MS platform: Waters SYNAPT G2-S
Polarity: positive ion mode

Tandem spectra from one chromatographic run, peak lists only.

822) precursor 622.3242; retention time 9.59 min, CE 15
mz height
110.073 31
120.085 22
129.063 20
129.103 100
229.120 15
240.135 29
283.023 15
284.125 18
286.131 20
349.833 15
444.240 14
484.232 15
529.605 15
537.951 23
560.281 16
562.783 15
595.296 15
600.203 15
605.749 15
609.321 14
618.085 18
622.330 16

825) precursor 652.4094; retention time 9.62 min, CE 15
mz height
133.087 48
134.090 5
177.112 24
528.293 20
591.356 5
635.383 100
636.384 29
637.391 4
652.407 56

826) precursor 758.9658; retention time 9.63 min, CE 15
mz height
129.103 100
133.062 50
217.084 52
222.831 33
286.103 38
288.120 31
316.105 27
387.149 33
515.256 30
562.293 27
621.340 28
659.486 35
683.301 35
709.402 28
714.841 28
717.197 29
721.134 38
733.218 31
740.376 37
747.388 32
748.601 29
755.662 36

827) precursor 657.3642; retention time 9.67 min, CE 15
mz height
110.073 3
115.090 4
120.082 8
127.088 5
129.100 3
136.074 4
137.059 5
240.138 4
325.152 4
327.130 5
331.180 3
534.255 4
557.790 6
562.288 4
572.980 4
594.654 4
600.818 3
635.810 7
640.353 3
641.299 3
648.779 3
657.364 100

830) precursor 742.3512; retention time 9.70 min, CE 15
mz height
110.073 83
120.080 59
129.102 87
130.066 43
185.095 73
209.092 63
284.137 45
546.617 49
579.300 44
627.326 44
661.646 56
662.285 70
667.062 51
672.315 53
679.548 48
699.331 68
710.465 45
714.306 45
715.865 51
720.848 47
739.361 70
742.341 100

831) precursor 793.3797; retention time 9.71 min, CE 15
mz height
110.073 95
129.068 62
129.105 71
167.084 59
169.096 74
661.575 99
670.837 62
709.323 79
732.691 100
733.365 81
733.694 68
748.649 66
756.382 73
769.322 86
774.406 86
776.358 58
780.941 59
782.074 62
785.877 67
787.321 63
788.655 93
789.383 68

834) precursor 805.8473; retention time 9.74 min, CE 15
mz height
110.072 41
129.103 61
130.052 43
185.093 100
226.121 43
349.656 58
374.167 41
417.179 41
519.125 45
637.298 46
637.321 57
637.649 80
637.973 38
672.945 39
711.729 42
748.644 39
785.755 41
786.967 38
792.329 45
797.531 69
800.006 49
801.646 40

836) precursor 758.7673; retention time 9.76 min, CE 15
mz height
112.040 70
127.087 64
129.103 100
133.062 53
169.096 77
171.079 80
182.199 54
186.087 51
195.114 50
227.070 72
240.134 55
288.121 97
316.115 88
387.147 55
680.479 72
695.316 48
736.219 58
737.804 52
750.373 94
754.390 49
756.603 92
758.772 47

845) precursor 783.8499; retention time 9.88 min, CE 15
mz height
110.072 18
120.081 14
129.101 31
153.065 16
155.082 15
169.133 13
173.097 20
181.061 16
195.078 19
213.088 19
226.118 15
284.120 14
302.134 14
359.155 13
368.192 16
452.219 16
513.297 27
540.257 26
614.986 12
751.691 16
775.865 15
783.856 100

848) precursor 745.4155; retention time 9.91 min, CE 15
mz height
745.416 100

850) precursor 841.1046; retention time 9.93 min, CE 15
mz height
120.078 30
129.103 100
130.049 31
155.082 57
181.062 40
195.111 39
226.117 47
240.137 54
417.214 42
417.221 34
508.253 33
695.365 33
708.381 60
729.365 33
735.374 31
736.208 32
746.378 37
807.398 32
824.456 41
825.447 40
833.403 30
836.071 45

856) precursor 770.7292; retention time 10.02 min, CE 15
mz height
102.054 44
110.072 67
129.067 34
129.104 100
155.082 36
183.150 48
240.133 32
576.709 31
674.614 35
679.847 30
687.195 38
687.356 36
687.536 58
687.855 31
689.863 33
699.374 30
699.769 32
703.385 41
757.056 31
762.354 32
768.215 40
770.721 61

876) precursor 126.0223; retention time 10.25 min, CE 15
mz height
102.047 100
115.056 8
118.875 11

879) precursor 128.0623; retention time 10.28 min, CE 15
mz height
102.046 10
103.049 3
104.923 1
113.079 1
115.052 2
115.056 4
116.060 7
126.047 4
126.051 1
128.062 100

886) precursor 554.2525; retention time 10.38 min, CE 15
mz height
126.025 6
148.004 4
209.135 4
215.145 4
337.145 3
392.265 6
411.252 5
429.254 5
429.261 10
500.215 15
500.227 6
501.226 5
516.207 7
518.212 7
518.231 28
518.281 3
519.230 13
536.236 41
536.247 12
537.238 12
538.241 4
554.250 100

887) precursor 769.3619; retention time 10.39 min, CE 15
mz height
155.083 6
171.077 6
180.103 6
299.138 10
343.163 15
344.176 10
345.174 10
502.188 6
519.194 52
520.203 100
521.202 24
593.334 5
644.272 6
644.282 15
645.281 6
645.295 7
686.838 5
706.881 8
751.349 9
752.349 6
769.350 49
769.370 70

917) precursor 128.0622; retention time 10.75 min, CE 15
mz height
101.038 1
102.047 21
103.056 1
112.959 1
115.055 7
116.060 2
126.049 2
126.053 1
128.063 100

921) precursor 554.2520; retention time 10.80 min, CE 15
mz height
163.979 4
379.244 3
411.231 24
412.232 7
429.239 42
430.241 11
431.248 4
446.167 3
492.189 3
500.215 61
501.217 13
502.218 7
518.230 49
519.236 19
520.230 7
536.237 48
537.235 10
537.248 5
538.237 8
554.246 100

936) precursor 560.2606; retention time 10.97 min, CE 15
mz height
145.101 1
337.249 1
430.301 1
518.225 1
519.232 1
542.250 6
542.307 1
543.250 3
544.256 1
560.261 100

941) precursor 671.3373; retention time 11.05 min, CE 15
mz height
138.056 9
494.346 6
495.306 52
495.349 4
496.311 15
497.318 7
591.328 2
653.327 6
671.339 100

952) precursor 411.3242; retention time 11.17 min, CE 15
mz height
105.071 74
119.086 52
131.087 63
133.102 59
143.086 65
145.102 100
147.117 45
157.101 60
159.117 94
161.134 43
169.101 46
171.117 49
173.133 66
183.117 42
185.132 43
197.132 50
199.148 52
213.164 50
239.179 44
253.195 55
393.314 53
411.324 96

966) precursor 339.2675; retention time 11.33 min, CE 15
mz height
105.070 60
107.086 38
117.070 25
119.086 60
128.063 33
129.071 28
131.087 54
133.101 40
141.070 25
143.085 51
145.101 50
147.117 28
155.086 35
157.101 65
159.118 41
169.102 26
171.118 42
185.133 56
199.147 35
225.164 27
321.258 53
339.267 100

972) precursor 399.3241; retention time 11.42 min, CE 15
mz height
105.071 68
107.086 46
117.071 30
119.086 53
129.070 28
131.086 51
133.102 43
143.085 42
145.102 100
147.117 46
157.101 54
159.117 76
171.117 61
173.133 47
183.118 36
185.131 29
187.148 30
199.148 50
213.164 70
253.194 32
381.315 55
399.325 99

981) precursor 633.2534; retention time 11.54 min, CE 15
mz height
355.262 15
356.268 5
393.209 6
429.229 7
447.239 12
447.247 6
457.291 100
457.327 4
458.295 26
459.344 11

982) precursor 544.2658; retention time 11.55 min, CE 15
mz height
526.252 1
526.264 1
544.266 100

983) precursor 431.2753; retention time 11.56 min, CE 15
mz height
431.276 100

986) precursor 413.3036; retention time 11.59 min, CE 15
mz height
105.070 34
107.086 19
119.086 30
131.086 28
133.102 27
143.086 29
145.101 50
147.118 24
157.101 26
159.117 43
161.133 18
171.117 19
173.133 21
185.133 22
199.148 22
201.164 17
213.164 21
215.179 15
227.180 16
239.180 21
255.211 15
413.304 100

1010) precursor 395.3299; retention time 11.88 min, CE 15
mz height
105.071 37
119.086 25
131.086 28
133.102 21
143.086 37
145.102 53
147.117 18
157.102 31
159.117 47
169.101 18
171.117 31
173.132 21
185.133 23
197.132 20
199.148 28
211.149 20
213.164 28
227.179 18
239.180 25
253.195 36
377.319 32
395.330 100

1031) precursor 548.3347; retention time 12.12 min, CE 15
mz height
116.017 100
117.021 5
118.013 6
142.032 8
144.012 38
162.023 78
163.025 5
299.240 52
300.244 10
402.265 12
403.270 4
419.293 10
473.302 24
474.308 6
548.339 9

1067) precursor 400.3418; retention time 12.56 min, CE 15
mz height
129.072 25
131.085 24
160.084 35
166.062 30
179.147 32
180.039 40
184.075 100
197.136 43
215.180 35
241.104 38
241.868 27
256.214 28
273.227 37
283.259 64
288.161 37
295.249 26
303.230 26
307.970 42
310.161 37
315.178 28
347.984 35
371.122 39

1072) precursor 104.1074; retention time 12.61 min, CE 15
mz height
104.106 100

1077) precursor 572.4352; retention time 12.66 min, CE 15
mz height
104.108 25
105.111 6
125.001 18
166.063 4
184.074 100
185.077 25
186.078 7
553.346 9
554.348 4

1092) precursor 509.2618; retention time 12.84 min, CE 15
mz height
104.108 30
105.109 6
109.103 6
113.000 13
117.072 6
124.999 8
125.004 11
135.119 7
139.016 88
166.064 8
184.069 8
184.075 33
198.089 100
199.094 13
202.124 6
215.952 6
223.094 6
271.981 7
313.269 9
341.290 6
490.331 9
492.343 7

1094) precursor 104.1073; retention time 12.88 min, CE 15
mz height
100.034 30
100.062 20
100.069 30
100.074 21
100.086 23
100.093 27
100.117 28
100.126 100
100.134 21
100.883 23
101.012 36
101.070 20
101.855 22
102.111 22
102.124 31
102.129 22

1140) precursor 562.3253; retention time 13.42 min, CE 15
mz height
104.108 12
155.011 5
162.956 11
341.303 29
341.309 12
342.307 7
503.252 100
504.254 21
505.256 9
562.324 56

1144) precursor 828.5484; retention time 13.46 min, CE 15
mz height
125.000 6
146.982 6
184.074 78
185.077 4
331.099 5
623.503 6
624.505 4
645.484 79
646.487 36
647.493 9
769.475 44
770.478 24
771.483 7
828.548 100

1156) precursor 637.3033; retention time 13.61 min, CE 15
mz height
147.117 7
239.047 4
337.023 44
338.026 4
393.086 19
469.117 13
525.179 49
526.182 13
581.242 100
582.245 31
583.247 4
637.304 32

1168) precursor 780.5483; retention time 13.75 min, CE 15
mz height
125.000 7
146.982 12
184.074 100
575.502 18
576.505 8
597.483 59
598.487 24
599.491 5
721.475 39
722.478 17
780.549 92

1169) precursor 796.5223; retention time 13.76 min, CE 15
mz height
162.956 3
184.074 20
575.502 5
613.476 5
671.501 5
672.505 4
737.449 66
738.453 31
739.455 11
740.452 3
796.522 100

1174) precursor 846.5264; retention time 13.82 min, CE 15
mz height
184.073 13
597.481 5
661.461 4
662.462 10
663.458 6
663.483 4
663.499 4
721.481 4
780.548 14
781.554 4
785.442 10
785.460 5
786.454 87
787.455 72
788.457 25
844.523 11
846.529 100

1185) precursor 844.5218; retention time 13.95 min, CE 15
mz height
184.074 4
623.501 3
661.459 9
662.466 5
785.449 67
786.452 38
787.453 14
788.455 3
844.521 100

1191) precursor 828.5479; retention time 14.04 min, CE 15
mz height
146.982 7
184.074 18
623.503 10
624.505 5
645.483 98
646.487 45
647.490 10
769.475 51
770.478 25
771.482 7
828.548 100

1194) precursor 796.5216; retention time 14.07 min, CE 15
mz height
125.000 6
162.957 3
184.073 77
185.077 5
575.502 3
613.456 4
613.477 4
615.491 3
617.456 3
737.449 53
738.451 29
739.454 10
796.522 100

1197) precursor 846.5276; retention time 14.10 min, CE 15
mz height
184.074 23
283.266 3
311.236 3
311.293 4
385.271 9
597.480 4
625.514 3
661.456 4
662.459 9
663.464 6
780.547 14
781.546 4
785.437 6
785.453 9
786.452 72
787.443 24
787.459 48
788.452 20
789.463 4
789.483 4
844.524 9
846.528 100

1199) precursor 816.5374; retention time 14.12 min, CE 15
mz height
125.000 8
184.074 100
185.078 6
649.524 4
674.514 6
693.479 4
757.416 5
816.537 35

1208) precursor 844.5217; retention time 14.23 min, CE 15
mz height
623.501 3
661.460 11
662.459 4
785.448 78
786.452 39
787.454 16
788.455 4
844.521 100

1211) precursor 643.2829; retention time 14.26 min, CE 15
mz height
176.993 6
184.074 5
195.003 2
203.054 7
265.008 16
265.015 3
283.019 54
284.021 3
286.989 7
357.056 5
361.273 7
383.254 2
401.265 12
402.270 5
463.221 54
464.224 14
465.232 19
466.239 4
481.228 10
625.278 4
643.283 100

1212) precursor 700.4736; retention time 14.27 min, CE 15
mz height
184.074 100
221.082 5
222.082 5
517.384 83
518.386 38
519.394 12
519.412 5
641.374 43
642.370 9
642.385 6
659.292 5

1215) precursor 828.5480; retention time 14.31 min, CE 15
mz height
146.982 8
184.074 10
623.501 9
624.505 4
644.471 9
645.483 100
646.487 46
647.491 10
768.462 4
769.474 52
770.478 25
771.482 6
828.548 97

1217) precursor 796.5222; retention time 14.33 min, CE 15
mz height
125.000 5
184.074 82
185.076 6
575.501 5
613.477 20
614.472 4
614.486 4
615.491 10
616.499 4
617.452 14
671.497 5
672.504 6
737.451 63
738.454 29
739.446 7
739.466 5
739.485 4
741.443 7
796.522 100

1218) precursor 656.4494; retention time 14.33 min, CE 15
mz height
131.084 38
133.086 38
135.060 43
135.064 100
136.064 39
184.073 47
255.229 29
279.284 36
283.265 28
298.997 55
307.256 53
361.278 55
384.278 29
411.308 31
439.379 34
463.216 38
481.208 31
509.466 34
517.376 32
598.383 32
641.248 31
656.445 50

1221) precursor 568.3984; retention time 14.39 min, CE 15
mz height
102.069 43
105.069 27
107.085 19
111.118 16
117.092 27
119.089 34
124.079 37
124.085 17
131.070 21
133.086 100
171.119 21
172.822 23
175.096 24
177.112 51
184.075 76
189.130 18
283.177 35
331.175 20
333.190 37
393.204 18
547.325 17
556.120 18

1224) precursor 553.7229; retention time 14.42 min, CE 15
mz height
102.070 4
104.106 8
104.110 5
124.999 7
129.072 5
131.086 6
133.089 8
177.112 7
181.101 4
184.073 100
185.078 11
385.274 5

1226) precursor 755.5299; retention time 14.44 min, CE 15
mz height
125.001 6
184.074 100

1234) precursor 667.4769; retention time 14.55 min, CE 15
mz height
133.085 10
176.991 11
184.075 14
268.977 12
283.017 38
283.024 33
283.260 17
284.272 11
286.990 60
287.996 20
311.291 25
311.298 19
397.297 10
425.265 11
425.323 17
459.291 14
485.209 11
486.206 100
487.213 49
487.224 40
488.207 10
509.199 16

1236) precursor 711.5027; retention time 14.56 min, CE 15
mz height
125.001 32
133.084 22
184.073 100
239.006 48
269.224 19
286.989 19
313.019 24
355.065 19
425.321 28
425.332 16
439.335 28
439.345 25
440.343 19
453.358 35
465.237 52
565.500 21
566.522 17
571.465 24
645.311 18
646.302 19
672.526 21
711.509 23

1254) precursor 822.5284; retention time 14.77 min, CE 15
mz height
124.999 5
162.956 4
184.074 71
185.078 5
638.458 8
639.467 5
643.463 4
761.434 5
761.454 11
762.453 87
763.455 65
764.440 10
764.454 13
764.471 4
765.483 4
820.521 15
822.527 100

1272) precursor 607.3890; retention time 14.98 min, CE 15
mz height
251.047 6
327.078 73
328.081 14
383.140 48
384.143 11
439.203 62
440.206 16
495.264 100
496.268 29
497.272 5
551.327 33
552.329 11
607.388 7

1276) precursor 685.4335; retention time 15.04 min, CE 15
mz height
184.074 1
685.433 100

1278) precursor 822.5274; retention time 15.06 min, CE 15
mz height
125.000 8
184.074 98
185.075 10
638.459 9
761.437 6
761.453 9
762.452 100
763.453 71
764.454 24
764.480 4
820.523 15
822.522 88

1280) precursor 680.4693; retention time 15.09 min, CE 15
mz height
111.077 10
117.091 14
124.082 17
133.087 100
134.088 8
155.099 12
175.096 7
177.112 74
199.125 8
219.122 10
221.136 13
253.262 9
302.961 21
331.168 7
333.192 10
341.017 12
354.349 7
377.209 11
393.205 7
501.179 50
502.177 15
503.180 18

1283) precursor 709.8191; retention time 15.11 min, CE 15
mz height
150.096 19
177.113 29
184.075 100
227.207 20
237.158 39
238.998 20
239.006 22
355.064 21
425.326 19
439.197 30
439.342 19
439.353 30
440.203 43
440.337 19
496.268 37
497.271 18
537.491 19
552.332 41
563.488 31
607.373 21
608.394 27
692.681 18

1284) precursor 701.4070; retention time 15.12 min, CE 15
mz height
125.001 3
184.074 35
185.077 2
221.080 2
439.204 2
701.408 100
